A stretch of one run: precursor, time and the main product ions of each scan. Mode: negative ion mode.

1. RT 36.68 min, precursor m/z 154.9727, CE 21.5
1) m/z 154.9729; intensity 0.02
2) m/z 112.9842; intensity 1.00
3) m/z 111.0803; intensity 0.01
4) m/z 111.0439; intensity 0.01
5) m/z 101.0369; intensity 0.02
6) m/z 68.9942; intensity 0.20
7) m/z 60.9856; intensity 0.27
8) m/z 58.9900; intensity 0.12

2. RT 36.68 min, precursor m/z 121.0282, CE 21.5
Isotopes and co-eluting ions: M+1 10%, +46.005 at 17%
1) m/z 121.0281; intensity 1.00
2) m/z 97.2674; intensity 0.03
3) m/z 69.7076; intensity 0.32
4) m/z 61.9868; intensity 0.04
5) m/z 57.2214; intensity 0.03

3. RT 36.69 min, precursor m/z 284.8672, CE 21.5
1) m/z 284.8666; intensity 0.04
2) m/z 252.9039; intensity 0.04
3) m/z 252.8770; intensity 1.00
4) m/z 252.8560; intensity 0.02
5) m/z 158.8894; intensity 0.10
6) m/z 112.9845; intensity 0.09

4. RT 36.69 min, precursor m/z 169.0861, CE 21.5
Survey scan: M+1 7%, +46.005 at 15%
1) m/z 169.0861; intensity 0.43
2) m/z 125.0959; intensity 1.00
3) m/z 125.0597; intensity 0.09
4) m/z 97.0641; intensity 0.15
5) m/z 79.9401; intensity 0.05
6) m/z 71.0487; intensity 0.11
7) m/z 67.9492; intensity 0.04
8) m/z 51.0138; intensity 0.04

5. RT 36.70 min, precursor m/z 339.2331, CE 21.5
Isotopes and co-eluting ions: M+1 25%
1) m/z 339.2330; intensity 1.00
2) m/z 163.1116; intensity 0.04

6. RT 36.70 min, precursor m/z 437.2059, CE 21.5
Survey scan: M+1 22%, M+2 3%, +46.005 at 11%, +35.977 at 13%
1) m/z 112.9843; intensity 1.00
2) m/z 68.9942; intensity 0.10

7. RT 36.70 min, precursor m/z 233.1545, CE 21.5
1) m/z 233.1555; intensity 1.00
2) m/z 201.9402; intensity 0.36
3) m/z 201.8637; intensity 0.03
4) m/z 200.9394; intensity 0.36
5) m/z 200.8656; intensity 0.07
6) m/z 188.9424; intensity 0.09
7) m/z 176.9412; intensity 0.03
8) m/z 159.8927; intensity 0.12
9) m/z 158.8928; intensity 0.07
10) m/z 158.8842; intensity 0.06
11) m/z 157.8844; intensity 0.09
12) m/z 138.9988; intensity 0.33
13) m/z 137.8755; intensity 0.01
14) m/z 137.0025; intensity 0.01
15) m/z 120.0814; intensity 0.01
16) m/z 112.9845; intensity 0.12
17) m/z 100.9246; intensity 0.02
18) m/z 83.0488; intensity 0.02

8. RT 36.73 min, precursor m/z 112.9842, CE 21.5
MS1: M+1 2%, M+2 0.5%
1) m/z 112.9842; intensity 0.09
2) m/z 68.9942; intensity 1.00
3) m/z 68.9093; intensity 0.04
4) m/z 68.9051; intensity 0.01
5) m/z 59.0488; intensity 0.02

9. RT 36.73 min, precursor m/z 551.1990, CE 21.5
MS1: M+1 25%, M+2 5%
1) m/z 112.9843; intensity 1.00
2) m/z 68.9943; intensity 0.11

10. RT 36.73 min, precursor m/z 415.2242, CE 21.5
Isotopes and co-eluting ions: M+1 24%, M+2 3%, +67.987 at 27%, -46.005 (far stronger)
1) m/z 356.2409; intensity 0.46
2) m/z 312.8758; intensity 0.51
3) m/z 298.8499; intensity 0.64
4) m/z 247.8587; intensity 0.47
5) m/z 241.9140; intensity 0.74
6) m/z 213.9108; intensity 1.00
7) m/z 212.9103; intensity 0.97
8) m/z 112.9840; intensity 0.95
9) m/z 58.9915; intensity 0.44
10) m/z 50.9196; intensity 0.41

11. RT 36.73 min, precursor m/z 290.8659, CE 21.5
1) m/z 290.8671; intensity 0.02
2) m/z 258.9050; intensity 0.01
3) m/z 258.8970; intensity 0.01
4) m/z 258.8758; intensity 1.00
5) m/z 164.8879; intensity 0.11
6) m/z 112.9842; intensity 0.02
7) m/z 71.0161; intensity 0.01

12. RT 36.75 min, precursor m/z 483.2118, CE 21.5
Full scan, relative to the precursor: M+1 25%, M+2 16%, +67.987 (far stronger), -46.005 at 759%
1) m/z 212.9102; intensity 0.19
2) m/z 158.9751; intensity 1.00
3) m/z 115.9194; intensity 0.39
4) m/z 112.9843; intensity 0.77
5) m/z 56.0680; intensity 0.17

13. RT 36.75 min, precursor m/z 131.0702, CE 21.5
1) m/z 131.0701; intensity 1.00
2) m/z 113.9249; intensity 0.27
3) m/z 99.9240; intensity 0.18
4) m/z 87.0438; intensity 0.90
5) m/z 85.0643; intensity 0.45
6) m/z 81.0906; intensity 0.11
7) m/z 71.0587; intensity 0.16
8) m/z 71.0555; intensity 0.28
9) m/z 71.0513; intensity 0.37

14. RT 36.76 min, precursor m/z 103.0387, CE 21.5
1) m/z 103.0386; intensity 0.18
2) m/z 59.0487; intensity 0.26
3) m/z 59.0124; intensity 0.08
4) m/z 57.0331; intensity 1.00

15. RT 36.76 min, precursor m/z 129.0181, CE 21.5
1) m/z 129.0179; intensity 0.55
2) m/z 101.0229; intensity 0.37
3) m/z 87.0845; intensity 0.21
4) m/z 85.0282; intensity 1.00
5) m/z 61.9868; intensity 0.25

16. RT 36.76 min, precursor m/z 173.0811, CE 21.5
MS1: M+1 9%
1) m/z 173.0811; intensity 1.00
2) m/z 156.8939; intensity 0.11
3) m/z 155.8863; intensity 0.06
4) m/z 129.0912; intensity 0.05
5) m/z 129.0546; intensity 0.07
6) m/z 127.1118; intensity 0.06
7) m/z 119.0043; intensity 0.03
8) m/z 112.9843; intensity 0.14
9) m/z 111.0801; intensity 0.48
10) m/z 78.9530; intensity 0.06
11) m/z 76.9574; intensity 0.05
12) m/z 59.0123; intensity 0.09
13) m/z 57.0331; intensity 0.04

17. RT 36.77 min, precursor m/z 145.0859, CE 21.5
1) m/z 145.0859; intensity 0.25
2) m/z 116.9270; intensity 0.06
3) m/z 116.9193; intensity 0.15
4) m/z 115.9194; intensity 1.00
5) m/z 101.0594; intensity 0.34
6) m/z 100.9322; intensity 0.40
7) m/z 99.0802; intensity 0.20
8) m/z 83.0487; intensity 0.31

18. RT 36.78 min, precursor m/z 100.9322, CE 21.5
1) m/z 100.9321; intensity 1.00
2) m/z 57.0330; intensity 0.05

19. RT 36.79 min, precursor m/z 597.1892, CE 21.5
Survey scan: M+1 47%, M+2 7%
1) m/z 256.8532; intensity 0.03
2) m/z 158.9745; intensity 1.00
3) m/z 115.9194; intensity 0.48
4) m/z 112.9842; intensity 0.21
5) m/z 100.9323; intensity 0.14
6) m/z 70.9745; intensity 0.03
7) m/z 70.8932; intensity 0.11

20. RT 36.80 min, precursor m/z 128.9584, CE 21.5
1) m/z 90.0106; intensity 0.18
2) m/z 89.8640; intensity 0.21
3) m/z 85.0281; intensity 1.00
4) m/z 70.9463; intensity 0.34
5) m/z 70.9421; intensity 0.82

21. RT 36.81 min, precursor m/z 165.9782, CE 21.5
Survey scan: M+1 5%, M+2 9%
1) m/z 165.9781; intensity 1.00
2) m/z 134.0054; intensity 0.01
3) m/z 56.9343; intensity 0.01

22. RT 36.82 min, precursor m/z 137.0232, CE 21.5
1) m/z 137.0231; intensity 0.84
2) m/z 118.0829; intensity 0.08
3) m/z 108.0202; intensity 0.24
4) m/z 93.0444; intensity 0.31
5) m/z 93.0332; intensity 1.00

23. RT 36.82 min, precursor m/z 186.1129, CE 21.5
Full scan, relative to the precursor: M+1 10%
1) m/z 186.1127; intensity 1.00
2) m/z 158.8920; intensity 0.26
3) m/z 142.8972; intensity 0.19
4) m/z 125.0959; intensity 0.44
5) m/z 112.9843; intensity 0.06

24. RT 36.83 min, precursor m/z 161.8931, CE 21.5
1) m/z 161.8945; intensity 1.00
2) m/z 125.8719; intensity 0.05
3) m/z 118.0290; intensity 0.03

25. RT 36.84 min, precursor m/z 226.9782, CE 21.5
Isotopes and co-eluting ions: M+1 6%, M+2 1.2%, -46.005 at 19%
1) m/z 112.9842; intensity 1.00
2) m/z 68.9942; intensity 0.09

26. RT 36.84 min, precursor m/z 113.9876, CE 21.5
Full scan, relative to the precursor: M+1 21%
1) m/z 113.9877; intensity 0.17
2) m/z 70.0284; intensity 0.01
3) m/z 69.9976; intensity 0.89
4) m/z 68.9943; intensity 1.00
5) m/z 59.0488; intensity 0.06
6) m/z 57.0330; intensity 0.04

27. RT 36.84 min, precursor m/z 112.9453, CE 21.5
1) m/z 68.9942; intensity 1.00
2) m/z 59.0488; intensity 0.02

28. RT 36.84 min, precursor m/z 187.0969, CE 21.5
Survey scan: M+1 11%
1) m/z 187.0970; intensity 1.00
2) m/z 169.0863; intensity 0.02
3) m/z 159.8930; intensity 0.35
4) m/z 158.8921; intensity 0.28
5) m/z 143.8977; intensity 0.26
6) m/z 143.0701; intensity 0.04
7) m/z 142.8976; intensity 0.15
8) m/z 141.1274; intensity 0.03
9) m/z 126.0992; intensity 0.02
10) m/z 125.0959; intensity 0.52
11) m/z 125.0595; intensity 0.04
12) m/z 116.9271; intensity 0.04
13) m/z 115.9193; intensity 0.06
14) m/z 112.9842; intensity 0.02
15) m/z 99.9244; intensity 0.07
16) m/z 59.0122; intensity 0.03

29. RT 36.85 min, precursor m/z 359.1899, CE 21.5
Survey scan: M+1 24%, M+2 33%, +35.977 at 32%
1) m/z 318.2712; intensity 0.19
2) m/z 295.1817; intensity 0.54
3) m/z 247.1189; intensity 0.22
4) m/z 233.1648; intensity 1.00
5) m/z 223.8786; intensity 0.18
6) m/z 112.9843; intensity 0.62
7) m/z 61.8888; intensity 0.18
8) m/z 52.9279; intensity 0.16

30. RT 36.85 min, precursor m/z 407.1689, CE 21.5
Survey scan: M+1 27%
1) m/z 277.7505; intensity 0.03
2) m/z 149.8369; intensity 0.03
3) m/z 119.8917; intensity 0.03
4) m/z 112.9843; intensity 1.00
5) m/z 69.9235; intensity 0.29
6) m/z 68.9942; intensity 0.08

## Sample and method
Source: Solanum lycopersicum
MS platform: Thermo Q Exactive Plus Orbitrap
Preparation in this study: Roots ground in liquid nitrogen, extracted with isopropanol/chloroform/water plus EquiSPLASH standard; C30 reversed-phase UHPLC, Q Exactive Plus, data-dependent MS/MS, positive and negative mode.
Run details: material: roots; strain: Moneymaker; treatment: control (no waterlogging); extract: isopropanol/chloroform/methanol lipid extraction; method: C30 reversed phase, negative mode
Dataset: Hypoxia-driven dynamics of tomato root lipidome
